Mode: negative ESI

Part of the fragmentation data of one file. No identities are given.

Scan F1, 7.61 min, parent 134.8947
peak_mz	Intensity
134.8948	100.0
134.8660	4.7

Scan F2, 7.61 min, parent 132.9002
peak_mz	Intensity
132.9002	100.0

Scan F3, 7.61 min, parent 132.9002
peak_mz	Intensity
132.9003	100.0
115.9208	15.4
115.0037	5.5
97.9313	4.3
71.0139	4.2

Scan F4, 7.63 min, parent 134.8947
peak_mz	Intensity
134.8948	100.0
99.9258	3.7

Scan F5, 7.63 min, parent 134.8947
peak_mz	Intensity
134.8948	100.0
99.9258	4.2

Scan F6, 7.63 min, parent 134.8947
peak_mz	Intensity
134.8948	100.0
99.9257	3.7

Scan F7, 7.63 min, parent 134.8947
peak_mz	Intensity
134.8948	100.0
99.9258	4.0

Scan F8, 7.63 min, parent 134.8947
peak_mz	Intensity
134.8948	100.0
134.8680	3.0
134.9220	0.6
134.9158	0.6

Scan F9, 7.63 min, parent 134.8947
peak_mz	Intensity
134.8950	100.0
99.9258	0.5

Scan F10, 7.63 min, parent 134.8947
peak_mz	Intensity
134.8950	100.0
134.8672	6.7
135.0426	1.0

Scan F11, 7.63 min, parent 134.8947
peak_mz	Intensity
134.8949	100.0
134.8668	8.1
135.0425	1.1

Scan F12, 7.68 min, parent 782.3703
peak_mz	Intensity
782.3703	100.0

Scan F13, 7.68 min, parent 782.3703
peak_mz	Intensity
782.3699	100.0
575.1586	85.2
644.2289	68.9
382.0716	37.4
202.0788	24.3
576.1653	20.8
713.2994	20.0
175.0400	20.0
470.1985	19.8
426.2113	19.3
714.3067	17.4
400.0825	15.5
558.1559	14.5
574.1515	12.1
532.1020	10.5
506.0876	7.7
520.1055	5.9
645.2316	5.8

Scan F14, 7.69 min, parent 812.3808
peak_mz	Intensity
743.3109	100.0
812.3807	24.2
674.2399	22.2
191.0350	20.0
642.2142	13.9
744.3137	12.0
202.0788	11.0
728.2880	9.9
614.2189	8.8
711.2844	8.6
659.2178	7.2
545.1479	5.9
573.1441	5.3
643.2192	5.1
334.1089	3.4

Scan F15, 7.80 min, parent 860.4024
peak_mz	Intensity
176.0359	100.0
175.0279	84.9
422.1985	72.3
353.1275	62.9
352.1199	53.9
244.0987	33.5
310.0732	32.8

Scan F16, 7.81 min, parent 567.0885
peak_mz	Intensity
567.0885	100.0

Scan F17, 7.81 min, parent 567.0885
peak_mz	Intensity
299.0266	100.0
282.9953	20.5

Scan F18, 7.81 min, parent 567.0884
peak_mz	Intensity
299.0263	100.0
282.9949	12.1
225.0073	8.2
202.0788	6.1

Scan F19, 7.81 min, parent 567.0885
peak_mz	Intensity
299.0264	100.0
202.0788	17.1
282.9949	8.2
225.0077	7.6
165.0406	3.8
300.0274	3.6

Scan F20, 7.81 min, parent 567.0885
peak_mz	Intensity
299.0266	100.0
282.9953	22.9
165.0408	19.0

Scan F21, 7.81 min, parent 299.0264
peak_mz	Intensity
299.0264	100.0
253.2536	32.2
282.9950	24.2
202.0788	13.7
150.9888	3.6
266.9626	3.3
203.0823	1.7
281.0161	1.1

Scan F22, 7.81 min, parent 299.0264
peak_mz	Intensity
299.0265	100.0
282.9950	29.9

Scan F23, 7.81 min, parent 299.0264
peak_mz	Intensity
299.0262	100.0
282.9951	38.1

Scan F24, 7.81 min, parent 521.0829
peak_mz	Intensity
299.0266	100.0
282.9951	15.7
225.0076	9.1
300.0268	5.7
202.0788	5.2
165.0409	4.6
301.0060	3.2

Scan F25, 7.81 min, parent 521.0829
peak_mz	Intensity
299.0262	100.0
282.9948	17.0
225.0074	8.6

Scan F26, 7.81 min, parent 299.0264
peak_mz	Intensity
299.0264	100.0

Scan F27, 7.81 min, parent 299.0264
peak_mz	Intensity
299.0266	100.0
253.2538	64.8
282.9951	27.5
202.0788	23.3
203.0816	3.3
150.9889	3.2
266.9640	2.8

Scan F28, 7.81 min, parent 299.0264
peak_mz	Intensity
299.0267	100.0
282.9952	27.4
150.9889	4.4
266.9638	3.6

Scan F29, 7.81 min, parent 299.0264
peak_mz	Intensity
299.0262	100.0
282.9949	23.9

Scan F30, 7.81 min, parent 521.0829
peak_mz	Intensity
521.0830	100.0
